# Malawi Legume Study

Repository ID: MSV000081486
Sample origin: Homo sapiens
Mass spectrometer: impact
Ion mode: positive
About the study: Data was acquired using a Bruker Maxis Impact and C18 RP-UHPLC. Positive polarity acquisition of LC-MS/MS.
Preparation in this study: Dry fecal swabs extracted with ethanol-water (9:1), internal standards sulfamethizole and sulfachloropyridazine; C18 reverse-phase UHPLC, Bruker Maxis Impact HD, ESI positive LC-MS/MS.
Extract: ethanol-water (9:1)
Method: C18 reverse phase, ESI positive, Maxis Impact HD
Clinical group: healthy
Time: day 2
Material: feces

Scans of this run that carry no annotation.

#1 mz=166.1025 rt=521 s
dominant [> 40 %]: m/z 124.0879
minor [≤ 10 %]: m/z 82.0268 84.0468 119.9640 125.0690 131.0487 149.0277 149.0698 150.0939

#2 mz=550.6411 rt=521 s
dominant [> 40 %]: m/z 117.0922 298.3472
intermediate [10–40 %]: m/z 83.0864 99.0796 108.0798 125.0470 135.1040 175.1196 190.9028 203.1179 216.9202 284.8124 299.3021 299.3464 378.8451 384.7379 466.0432 530.6205

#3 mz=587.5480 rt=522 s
dominant [> 40 %]: m/z 587.5458
intermediate [10–40 %]: m/z 184.8914 298.2449 299.1370 429.7871 448.8680 584.4024
minor [≤ 10 %]: m/z 81.0318 180.1010 212.0026 218.9174 225.1013 302.7874 321.2835 343.1685 406.2020 482.1611 585.4189

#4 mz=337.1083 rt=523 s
dominant [> 40 %]: m/z 80.9468 95.0849 121.0583 123.0812 152.0072 184.8854 185.8594 221.1142 240.9869 294.0683 321.3118 335.1403 335.2311

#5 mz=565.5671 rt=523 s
dominant [> 40 %]: m/z 282.2784 310.3118 563.3749 565.5630
intermediate [10–40 %]: m/z 80.9507 81.0310 101.0972 226.9477 244.1760 283.2841 284.8088 299.3071 311.3119 326.8769 327.3333 342.2168 352.8063 409.2627

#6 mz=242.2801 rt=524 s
dominant [> 40 %]: m/z 85.1002 120.0818 141.1629 179.0210 185.0789 214.1548

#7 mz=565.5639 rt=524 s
dominant [> 40 %]: m/z 282.2790 310.3099 565.5680
intermediate [10–40 %]: m/z 135.8367 171.1454 233.1680 237.0926 265.0345 283.2829 285.8094 299.3078 309.3325 311.3069 452.7570 563.3752
minor [≤ 10 %]: m/z 201.1252 346.7790 379.2281

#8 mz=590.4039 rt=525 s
dominant [> 40 %]: m/z 587.5436 588.5522 590.4018
intermediate [10–40 %]: m/z 117.0927 284.8082 310.3081
minor [≤ 10 %]: m/z 163.9046 164.0701 175.9508 180.1001 186.1254 215.1299 302.1990 352.7964 383.2713 516.6835 576.9590 586.0205

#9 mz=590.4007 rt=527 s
dominant [> 40 %]: m/z 587.5508 590.4006
intermediate [10–40 %]: m/z 588.5506
minor [≤ 10 %]: m/z 81.0330 117.0924 175.1341 186.1237 233.1729 244.1663 247.8339 267.1825 310.3097 352.8084 437.7769 545.3705 570.6766 588.4684 588.7760

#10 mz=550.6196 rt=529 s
dominant [> 40 %]: m/z 298.3462
intermediate [10–40 %]: m/z 81.0314 135.1077 179.1770 181.8542 190.8990 198.0497 198.9584 199.1432 208.9037 296.3349 297.2574 299.3541 319.1901 344.7558 500.1523 518.4464 548.4971

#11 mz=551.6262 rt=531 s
dominant [> 40 %]: m/z 551.6326
intermediate [10–40 %]: m/z 298.3444
minor [≤ 10 %]: m/z 90.9750 190.9011 192.2122 211.2023 242.8476 282.8350 283.2597 284.8101 296.2537 296.3292 299.3447 382.7458 421.2719 422.8330 484.9612 537.4966

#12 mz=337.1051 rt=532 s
dominant [> 40 %]: m/z 337.1023
minor [≤ 10 %]: m/z 83.0274 133.0303 151.0128 152.0090 195.1375 214.1005 214.8528 261.1122 279.0417 281.0886 319.3322 320.1160 335.2177

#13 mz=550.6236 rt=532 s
dominant [> 40 %]: m/z 550.6285
intermediate [10–40 %]: m/z 298.3485
minor [≤ 10 %]: m/z 83.0856 148.9355 150.9288 186.1252 200.9518 205.2304 206.9173 282.2786 300.2975 300.3579 317.2440 380.9085 389.4179 420.9804 484.6987 548.3303

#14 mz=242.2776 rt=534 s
dominant [> 40 %]: m/z 85.0997 184.8918
intermediate [10–40 %]: m/z 82.0263 90.9781 113.1340 134.0698 199.0960 215.0851 220.8989

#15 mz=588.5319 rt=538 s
dominant [> 40 %]: m/z 80.9471 81.0320 117.0887 120.9903 175.1304 186.1221 226.9491 286.8071 299.1061 352.8034 352.9034 419.7316 518.9193 585.5216 586.6130
intermediate [10–40 %]: m/z 90.9753 181.0696 301.1509

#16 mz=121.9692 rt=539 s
dominant [> 40 %]: m/z 121.9656
intermediate [10–40 %]: m/z 79.0541 80.9311

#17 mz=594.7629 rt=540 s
dominant [> 40 %]: m/z 117.0913 175.1313 186.1244 233.1743 576.5736 577.5709
intermediate [10–40 %]: m/z 173.1151 184.8588 184.8935 215.1479 216.1454 236.2375 244.1642 258.8884 264.2719 284.8170 302.8277 309.3288

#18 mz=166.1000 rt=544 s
dominant [> 40 %]: m/z 124.0872 166.0968
intermediate [10–40 %]: m/z 125.0736
minor [≤ 10 %]: m/z 83.0611 85.0426 102.0537 107.9411 126.0619 137.9685 150.0615

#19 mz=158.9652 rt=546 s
dominant [> 40 %]: m/z 90.9762
minor [≤ 10 %]: m/z 75.0480 91.9807 117.9564 135.9630

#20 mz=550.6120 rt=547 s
dominant [> 40 %]: m/z 184.8873 216.9234 298.3461
intermediate [10–40 %]: m/z 103.0119 140.0658 166.8090 186.8887 216.8897 229.1393 241.0416 289.0757 342.7828 346.9870 388.7585 421.3553 438.8599 503.9109 548.6154

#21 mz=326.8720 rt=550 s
dominant [> 40 %]: m/z 90.9777 158.9642
intermediate [10–40 %]: m/z 263.8919
minor [≤ 10 %]: m/z 83.0874 123.0451 182.0858 184.8912 185.0707 188.9780 190.9026 213.0179 226.9919 230.8785 233.9055 243.8819 261.8884 279.9006 281.8800

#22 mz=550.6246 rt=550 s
dominant [> 40 %]: m/z 550.6278
intermediate [10–40 %]: m/z 298.3474
minor [≤ 10 %]: m/z 123.0531 158.9626 185.8908 195.1011 216.9239 223.9538 256.2489 258.1614 286.3086 298.2950 299.3445 317.8333 382.9161 386.9883 491.3036 547.4824

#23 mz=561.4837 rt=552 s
dominant [> 40 %]: m/z 561.4848
intermediate [10–40 %]: m/z 226.9473 282.2812 559.3825 559.5198
minor [≤ 10 %]: m/z 107.9722 158.9593 175.9583 200.9533 309.3190 310.3145 326.8734 333.2664 458.8934 495.1674 516.3290 559.3096 559.8646

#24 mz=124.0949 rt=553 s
dominant [> 40 %]: m/z 83.0610
intermediate [10–40 %]: m/z 107.0645 116.9708

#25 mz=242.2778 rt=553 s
dominant [> 40 %]: m/z 85.1045 107.9697 162.0948 184.8941 200.1035

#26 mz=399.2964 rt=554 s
dominant [> 40 %]: m/z 80.9475 90.9748 123.1208 157.1116 184.8897 186.9950 284.8168 294.9460 303.8345 335.1676 380.3257
intermediate [10–40 %]: m/z 123.0417 164.9095 184.0829 199.0768 217.0589 257.1097 397.2910

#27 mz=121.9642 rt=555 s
dominant [> 40 %]: m/z 121.9659
intermediate [10–40 %]: m/z 94.4285
minor [≤ 10 %]: m/z 94.2563 107.0594

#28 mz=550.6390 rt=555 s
dominant [> 40 %]: m/z 90.9775 298.3485
intermediate [10–40 %]: m/z 175.9563 184.8881 195.9736 206.0647 216.9196 229.1453 244.9023 244.9350 253.8755 346.7943 352.8175 353.1932 384.0042 547.3814 547.4910 548.3984

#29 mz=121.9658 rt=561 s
dominant [> 40 %]: m/z 121.9666 122.0972
intermediate [10–40 %]: m/z 122.0200 122.0723

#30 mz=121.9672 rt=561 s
dominant [> 40 %]: m/z 121.9662
minor [≤ 10 %]: m/z 81.0477 103.9523 105.0725

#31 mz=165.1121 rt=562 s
dominant [> 40 %]: m/z 124.0869
intermediate [10–40 %]: m/z 83.0618 148.0844 149.0906 165.1098
minor [≤ 10 %]: m/z 82.0615 84.0410 85.8887 107.0176 120.8805 122.0630 123.0886 125.0867

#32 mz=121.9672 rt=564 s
dominant [> 40 %]: m/z 121.9679
minor [≤ 10 %]: m/z 116.9736

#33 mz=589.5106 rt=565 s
dominant [> 40 %]: m/z 587.5507
intermediate [10–40 %]: m/z 82.9448 226.9483 311.2917 420.8775 589.5128
minor [≤ 10 %]: m/z 90.9777 99.0828 135.0003 216.9204 247.2367 252.8760 265.2497 301.1552 302.8300 312.2953 544.8980 586.8480

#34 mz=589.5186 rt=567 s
dominant [> 40 %]: m/z 587.5496 589.5214
intermediate [10–40 %]: m/z 247.2442 311.2928 352.8020 494.8950
minor [≤ 10 %]: m/z 86.1030 90.9753 111.1147 152.0474 191.0334 218.8923 226.9482 248.2396 250.8622 311.2397 352.9050 496.8957

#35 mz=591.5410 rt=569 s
dominant [> 40 %]: m/z 311.2946 589.5166
intermediate [10–40 %]: m/z 111.1188 121.0984 145.9736 247.2431 258.8858 265.2515 312.2927 352.8032 588.5059 588.5549 589.3438 589.3830 589.4221
minor [≤ 10 %]: m/z 251.0725 345.2345 366.1989

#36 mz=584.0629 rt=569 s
dominant [> 40 %]: m/z 584.0605
intermediate [10–40 %]: m/z 80.9473 186.8945 242.0850 248.8630 357.9057 579.4596 581.1005 581.2435 582.3745
minor [≤ 10 %]: m/z 103.0375 183.0619 278.9883 341.0274 348.2042 416.8440 467.9041 581.9134

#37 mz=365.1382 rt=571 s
dominant [> 40 %]: m/z 90.9765 158.9575 184.8849 226.9526
intermediate [10–40 %]: m/z 129.9855 159.9664 172.9951 203.1271 229.0422 255.0373 261.1288 263.1285 298.9784 319.2643 320.8645 321.0963 363.2058 363.2737

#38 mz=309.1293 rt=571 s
dominant [> 40 %]: m/z 309.1326
intermediate [10–40 %]: m/z 80.9472 242.8433 307.1682
minor [≤ 10 %]: m/z 82.9434 87.9784 90.9760 107.0849 138.8775 142.9388 157.0881 169.0310 182.9065 187.1060 195.9743 226.9389 253.8635 291.2320

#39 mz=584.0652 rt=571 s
dominant [> 40 %]: m/z 582.3633 584.0621
intermediate [10–40 %]: m/z 80.9483 226.9550 263.9559 291.1681 312.3256 313.0399 368.9204 399.9377 485.9789
minor [≤ 10 %]: m/z 184.8886 190.8987 217.1700 312.9415 352.8138 448.9427 581.5848

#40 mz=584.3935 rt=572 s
dominant [> 40 %]: m/z 582.3746 584.3999
intermediate [10–40 %]: m/z 80.9462 81.0677 125.9750 158.9645 159.0226 184.8869 226.9480 232.0707 248.8545 264.1889 295.1616 331.9438 352.7982 411.2630 536.9232 582.8661

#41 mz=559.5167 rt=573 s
dominant [> 40 %]: m/z 158.9639 226.9500 559.5236
intermediate [10–40 %]: m/z 90.9763 216.9251 268.2560 284.8145 295.9032 326.8831 326.9913 331.2012 342.7758 354.0678 354.8983 366.9891 421.0575 556.6038 557.3621

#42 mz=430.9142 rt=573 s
dominant [> 40 %]: m/z 90.9781 158.9632 226.9489
intermediate [10–40 %]: m/z 80.9492 170.0264 184.8885 387.2430 429.3058
minor [≤ 10 %]: m/z 165.1253 230.9500 236.9870 252.8774 265.1058 315.9713 319.9242 336.3280 364.2582 378.1917

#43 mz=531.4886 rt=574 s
dominant [> 40 %]: m/z 226.9514 531.4896
intermediate [10–40 %]: m/z 90.9781 158.9642 227.9566
minor [≤ 10 %]: m/z 210.9166 216.9202 218.9162 249.8893 272.1574 327.7399 346.9952 358.9427 420.8079 427.0121 490.9985 529.4202 529.4721

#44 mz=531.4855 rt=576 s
dominant [> 40 %]: m/z 531.4855
intermediate [10–40 %]: m/z 226.9518
minor [≤ 10 %]: m/z 90.9783 107.9685 131.0702 158.9651 190.9033 198.8577 216.9236 258.0005 320.8564 322.9803 331.9488 354.9862 362.2210 362.9983 418.8609 502.4806

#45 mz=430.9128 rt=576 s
dominant [> 40 %]: m/z 158.9634 226.9521
intermediate [10–40 %]: m/z 90.9761 332.9537 362.9301 429.2291 429.2808 429.3165
minor [≤ 10 %]: m/z 101.0712 132.9863 184.8885 203.0555 229.9714 252.8727 261.9830 277.0009 294.9265 429.1160

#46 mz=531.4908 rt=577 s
dominant [> 40 %]: m/z 226.9496 531.4843
intermediate [10–40 %]: m/z 158.9635
minor [≤ 10 %]: m/z 90.9776 101.0714 131.0048 195.9646 256.9813 284.8092 360.9681 362.9235 396.9255 404.9085 467.0685 484.9613 491.3090 500.1279 529.0269

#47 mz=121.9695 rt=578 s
dominant [> 40 %]: m/z 121.9657
intermediate [10–40 %]: m/z 98.9438
minor [≤ 10 %]: m/z 83.0611

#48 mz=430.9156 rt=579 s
dominant [> 40 %]: m/z 90.9776 226.9510
intermediate [10–40 %]: m/z 158.9647 358.2774 429.2789
minor [≤ 10 %]: m/z 91.9800 96.9204 212.9869 216.9248 223.0922 264.2745 284.9066 296.8777 306.0047 362.9483 374.1654 428.3038 429.1234

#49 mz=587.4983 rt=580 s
dominant [> 40 %]: m/z 226.9520 352.8966 420.8814 433.9355 519.2699 541.0883 584.5602
intermediate [10–40 %]: m/z 90.9663 95.0862 221.0590 280.2128 407.2518 419.0018 445.1730 448.1484 478.0181 585.3877 585.5228

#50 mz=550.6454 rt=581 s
dominant [> 40 %]: m/z 298.3496
intermediate [10–40 %]: m/z 90.9772 132.9575 158.9652 169.0721 216.9181 226.9435 348.9417 480.9759 547.3521 547.3825 548.5287
minor [≤ 10 %]: m/z 148.9492 239.0532 298.3105 324.1501 415.0121 548.6305

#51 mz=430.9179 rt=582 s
dominant [> 40 %]: m/z 226.9509
intermediate [10–40 %]: m/z 90.9774 158.9633 429.2819
minor [≤ 10 %]: m/z 126.0305 150.1371 184.8906 189.9413 226.7836 227.9541 263.1201 292.9022 303.9406 324.1521 360.2254 363.1974 365.0943 428.2930

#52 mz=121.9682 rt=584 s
dominant [> 40 %]: m/z 121.9669
intermediate [10–40 %]: m/z 81.0714
minor [≤ 10 %]: m/z 107.0703 108.9477

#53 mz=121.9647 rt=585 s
dominant [> 40 %]: m/z 121.9656
minor [≤ 10 %]: m/z 105.0704

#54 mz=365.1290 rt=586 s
dominant [> 40 %]: m/z 158.9638 226.9519 365.1328
intermediate [10–40 %]: m/z 90.9759
minor [≤ 10 %]: m/z 129.9888 139.0700 160.9449 160.9680 162.9999 184.8926 188.0269 227.9496 230.9863 231.0676 295.1120 304.1947 347.3195 363.2115

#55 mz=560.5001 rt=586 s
dominant [> 40 %]: m/z 90.9793 226.9530 560.5079
intermediate [10–40 %]: m/z 122.9261 158.9629 216.9262 282.2798 295.8938 413.9621
minor [≤ 10 %]: m/z 79.0518 160.9682 208.9223 218.9246 323.1625 326.8673 353.8012 373.9701 515.3066

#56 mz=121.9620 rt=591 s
dominant [> 40 %]: m/z 94.0668 98.9426 107.0623

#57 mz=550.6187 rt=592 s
dominant [> 40 %]: m/z 550.6251
intermediate [10–40 %]: m/z 298.3442
minor [≤ 10 %]: m/z 87.0460 90.9782 106.9641 183.0664 226.9551 245.0376 278.0874 278.9007 296.3325 299.3510 383.0237 394.4483 479.2873 482.2035 483.2288 547.4258

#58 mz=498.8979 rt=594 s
dominant [> 40 %]: m/z 226.9505
intermediate [10–40 %]: m/z 90.9784 158.9651 362.9281
minor [≤ 10 %]: m/z 179.0331 185.9719 189.0447 204.1022 233.0249 253.8762 261.0466 337.9619 388.8526 405.1577 430.0386 464.2423 478.3202 495.8091

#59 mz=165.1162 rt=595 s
dominant [> 40 %]: m/z 124.0885
intermediate [10–40 %]: m/z 83.0611 108.0464 119.9715 123.0878 125.0804 130.9712 137.0941 148.0834
minor [≤ 10 %]: m/z 108.0907 124.0590 135.1158

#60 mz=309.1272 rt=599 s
dominant [> 40 %]: m/z 309.1313
intermediate [10–40 %]: m/z 195.9798 213.9804 214.1395 307.1559
minor [≤ 10 %]: m/z 138.0645 158.9691 172.9794 183.0648 184.0880 197.1136 209.0950 226.9521 228.0713 241.0322 263.9594 266.9688 307.1100
